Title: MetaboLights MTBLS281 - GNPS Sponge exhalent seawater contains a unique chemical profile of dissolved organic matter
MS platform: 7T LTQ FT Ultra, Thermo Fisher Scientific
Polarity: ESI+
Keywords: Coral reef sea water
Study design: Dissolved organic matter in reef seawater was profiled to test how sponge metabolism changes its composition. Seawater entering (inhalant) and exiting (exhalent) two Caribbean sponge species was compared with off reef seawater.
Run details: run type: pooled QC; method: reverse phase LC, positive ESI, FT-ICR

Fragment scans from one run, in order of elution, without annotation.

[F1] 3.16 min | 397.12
[317.1437 3] [319.1744 3] [333.0384 5] [335.1606 5] [337.1087 4] [351.0792 16] [352.2050 4] [353.0962 13] [361.0962 14] [362.2469 4] [369.3662 4] [378.2956 6] [379.1204 100] [380.0919 16]

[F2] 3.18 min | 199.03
[69.0304 21] [81.0091 25] [82.9217 31] [92.9325 19] [97.0630 46] [99.9921 19] [106.9483 25] [120.9139 29] [128.0968 19] [139.1111 19] [153.1620 21] [158.0877 23] [163.1481 21] [181.0521 100]

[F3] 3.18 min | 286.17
[166.1832 5] [212.0386 38] [222.1000 5] [224.1098 5] [226.0530 77] [240.1090 14] [241.1471 7] [242.0905 17] [250.1342 10] [251.0013 4] [258.0697 5] [267.2470 5] [268.0713 100] [269.1032 35]

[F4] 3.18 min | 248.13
[137.0376 10] [177.1087 7] [188.0108 8] [189.1413 9] [202.0569 24] [202.8047 7] [204.0335 20] [206.0340 10] [212.1628 12] [218.1445 14] [220.1131 12] [230.0786 100] [231.1270 30] [239.2349 6]

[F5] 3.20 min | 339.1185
[275.0280 3] [277.0913 6] [278.0598 5] [279.1307 6] [280.1591 3] [293.0567 13] [294.0967 6] [295.1205 13] [302.1715 4] [303.1797 10] [311.1819 3] [320.1888 17] [321.0959 100] [322.0961 15]

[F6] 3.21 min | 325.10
[212.1246 4] [263.1432 8] [265.1089 9] [268.1294 67] [269.1515 31] [279.0953 18] [281.1211 12] [289.0847 10] [290.1026 5] [295.1139 7] [297.0564 6] [306.0550 4] [307.0719 100] [308.0562 18]

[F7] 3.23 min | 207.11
[139.0480 6] [146.9183 10] [147.9325 4] [151.0685 5] [161.1143 19] [163.0954 17] [164.0521 5] [165.0057 14] [176.9838 4] [179.0786 23] [189.0005 100] [190.0099 17] [192.8728 3] [198.1438 4]

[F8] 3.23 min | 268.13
[168.0739 4] [194.1367 10] [204.0882 4] [206.0795 4] [208.1423 17] [209.0905 4] [210.2063 4] [222.1322 19] [223.0530 7] [224.1343 11] [232.0186 6] [240.1615 7] [250.0750 100] [250.9945 12]

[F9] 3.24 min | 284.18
[170.0232 4] [210.1051 4] [221.9901 5] [224.1140 19] [225.0747 12] [238.0571 19] [239.1071 5] [240.0623 8] [242.2047 3] [248.0950 11] [256.0361 6] [265.2622 3] [266.0794 100] [267.0436 11]

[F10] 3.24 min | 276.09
[144.0130 6] [187.0309 5] [214.0525 9] [216.0911 18] [230.1718 23] [231.0868 11] [232.0355 24] [233.9941 8] [240.1658 6] [244.3059 7] [248.0860 14] [257.1366 12] [258.0935 100] [259.0851 17]

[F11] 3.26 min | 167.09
[110.9619 17] [120.0374 15] [120.9090 100] [124.9415 9] [139.0212 3] [140.0286 4] [149.0132 12] [150.0131 8]

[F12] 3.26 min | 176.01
[58.0381 7] [100.1380 11] [116.1502 12] [126.1297 8] [130.0073 33] [133.1203 8] [134.0579 21] [135.0060 8] [144.1336 39] [147.9818 34] [157.0295 30] [158.0802 100] [159.1214 7] [167.1594 13]

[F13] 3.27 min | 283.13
[209.0056 4] [221.1038 7] [222.0450 9] [223.0683 10] [223.9902 5] [237.0821 16] [238.1208 6] [239.0281 14] [241.1838 3] [247.0456 9] [255.1327 4] [264.0720 16] [265.1075 100] [266.0729 15]

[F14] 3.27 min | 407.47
[328.0850 4] [343.0250 6] [345.1400 8] [346.1250 10] [348.0959 5] [361.0657 11] [362.0810 15] [363.1070 21] [364.3122 9] [371.0986 11] [372.0566 12] [389.1297 100] [390.1284 71] [391.0667 6]

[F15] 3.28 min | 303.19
[129.8933 11] [148.0338 17] [216.1049 9] [244.1630 16] [257.0648 23] [258.1049 13] [259.1406 20] [260.1716 11] [267.0040 11] [271.0515 11] [274.2243 8] [284.2086 11] [285.0901 100] [286.0897 52]

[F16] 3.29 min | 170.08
[81.9704 4] [83.9182 4] [109.8782 23] [111.0000 10] [123.9396 10] [125.9315 8] [128.0023 79] [134.9089 4] [138.0764 5] [141.9912 18] [143.1150 4] [151.9982 100] [152.9312 16] [161.0751 4]

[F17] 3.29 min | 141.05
[69.0040 2] [80.8731 16] [83.0305 2] [84.9003 9] [94.9269 17] [96.9412 4] [97.9761 3] [98.9452 21] [108.9149 100] [111.0222 3] [111.9960 1] [112.9929 18] [122.9287 69] [124.0894 3]

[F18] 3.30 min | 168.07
[98.0398 2] [107.9962 3] [109.9120 2] [112.0535 4] [119.9423 12] [121.9751 12] [123.9332 5] [125.9957 100] [127.0056 3] [136.0784 2] [137.9947 6] [140.0028 10] [149.9572 61] [151.0381 6]

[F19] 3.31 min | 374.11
[311.0833 4] [312.1646 7] [313.1969 6] [314.1802 3] [327.2322 5] [328.2463 15] [329.1605 12] [330.1608 11] [338.0584 11] [339.1189 7] [355.1399 37] [356.1107 100] [357.0396 33] [364.9471 3]

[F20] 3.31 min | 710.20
[504.4173 17] [545.2522 19] [565.1665 15] [595.0772 17] [622.9389 14] [630.1831 28] [655.8070 24] [665.0911 19] [666.1183 23] [674.2249 25] [674.7488 16] [675.2784 22] [691.9600 100] [692.6513 50]

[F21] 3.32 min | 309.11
[137.0091 5] [246.0972 4] [247.1507 6] [248.1730 5] [250.1919 3] [262.1650 6] [263.1541 12] [264.1042 7] [265.1672 14] [273.0635 14] [281.1689 5] [290.1281 27] [291.1041 100] [292.0597 14]

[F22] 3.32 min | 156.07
[83.9972 2] [85.9984 2] [95.8856 5] [97.0043 3] [99.9595 3] [109.8748 17] [110.9777 5] [113.0794 5] [113.9155 100] [123.9869 5] [127.9479 23] [129.0310 2] [137.9147 69] [138.9618 13]

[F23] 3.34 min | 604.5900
[472.2476 6] [523.2410 7] [533.1531 6] [542.3171 7] [545.0998 6] [558.7596 9] [559.5016 11] [560.2859 12] [561.1423 10] [567.9568 7] [568.8989 13] [586.1123 100] [587.1048 87] [595.2747 7]

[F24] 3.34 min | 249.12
[187.0240 13] [187.9725 5] [189.0790 10] [203.0907 19] [204.0265 12] [205.0944 16] [207.0264 8] [213.1058 5] [217.0571 5] [218.9452 6] [220.9921 13] [230.1273 15] [231.0769 100] [231.9960 22]

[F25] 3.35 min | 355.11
[291.0672 6] [293.1335 7] [294.0990 6] [295.1021 4] [308.0629 6] [309.0688 14] [310.1089 8] [311.1531 13] [318.0879 4] [319.0251 15] [319.9962 4] [336.1297 29] [337.1307 100] [338.0504 15]

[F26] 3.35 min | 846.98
[329.9082 9] [453.2039 24] [540.3249 10] [590.2484 9] [701.8537 15] [715.6810 10] [792.8593 18] [803.4766 12] [805.8788 11] [810.1711 31] [828.0901 100] [828.8510 63] [829.4927 11] [830.3073 9]

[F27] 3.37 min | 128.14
[71.9012 17] [82.9284 90] [84.9149 4] [85.9034 18] [100.0019 12] [101.0264 14] [109.9573 18] [110.9854 100]

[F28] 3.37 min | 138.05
[68.9983 6] [69.9278 3] [71.9181 3] [82.0353 8] [92.9839 3] [93.9958 1] [94.8592 3] [95.8874 100] [96.9915 15] [109.9184 36] [110.8444 22] [119.9561 29] [121.0813 19]

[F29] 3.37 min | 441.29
[379.0404 6] [380.1499 3] [381.0290 3] [387.1184 4] [388.0994 3] [395.0398 16] [396.1139 5] [397.2085 15] [398.2146 4] [404.9931 19] [406.0506 8] [423.1142 100] [424.1919 32] [431.8978 3]

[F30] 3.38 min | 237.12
[120.0323 3] [152.9843 3] [173.1481 3] [177.0496 8] [178.0135 5] [190.9721 14] [192.0135 4] [193.1701 12] [195.0342 6] [207.1092 3] [209.1444 10] [219.1379 100] [220.0934 10] [237.1163 57]
